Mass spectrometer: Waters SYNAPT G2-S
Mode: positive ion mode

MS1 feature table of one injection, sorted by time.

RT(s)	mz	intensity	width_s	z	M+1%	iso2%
1386	839.6520	4.4e2	42	-	-	-
1386	323.1285	3.4e2	16	-	-	-
1389	250.1904	5.2e2	49	-	-	-
1389	427.3889	5.1e2	49	-	-	-
1389	761.5624	4.9e2	69	-	-	-
1389	556.4374	4.6e2	54	-	-	-
1389	252.2053	4.4e2	32	-	-	-
1394	366.1621	7.4e2	58	-	-	-
1394	367.1547	6.1e2	132	-	-	-
1394	720.5147	6.1e2	49	-	-	-
1394	679.4400	5.9e2	140	-	-	-
1394	504.1086	5.9e2	132	-	-	-
1394	357.2406	5.7e2	123	-	-	-
1394	570.5965	4.0e2	49	-	-	-
1398	831.6702	1.7e3	54	-	-	-
1398	753.2361	6.8e2	69	-	-	-
1398	211.1805	6.2e2	57	-	-	-
1398	498.2379	5.5e2	37	-	-	-
1398	343.2942	5.3e2	20	-	-	-
1398	407.3358	4.7e2	144	-	-	-
1398	641.5920	4.6e2	37	-	-	-
1402	673.3379	9.5e2	127	-	-	-
1402	750.5667	6.7e2	29	-	-	-
1402	762.5592	4.8e2	69	-	-	-
1402	225.1954	4.8e2	78	-	-	-
1402	808.7388	4.4e2	42	-	-	-
1402	233.1633	3.8e2	29	-	-	-
1402	791.6259	3.3e2	41	-	-	-
1406	842.6661	1.1e3	49	-	-	-
1406	702.4015	6.7e2	29	-	-	-
1406	705.4892	6.7e2	53	-	-	-
1406	207.1856	6.3e2	111	-	-	-
1406	537.4856	6.1e2	53	-	-	-
1406	652.4070	6.0e2	123	-	-	-
1406	262.1781	5.8e2	147	-	-	-
1406	373.2189	5.4e2	83	-	-	-
1406	415.2810	5.1e2	36	-	-	-
1406	166.1339	4.6e2	24	-	-	-
1410	635.4057	7.9e2	20	-	-	-
1410	723.5174	7.8e2	61	-	-	-
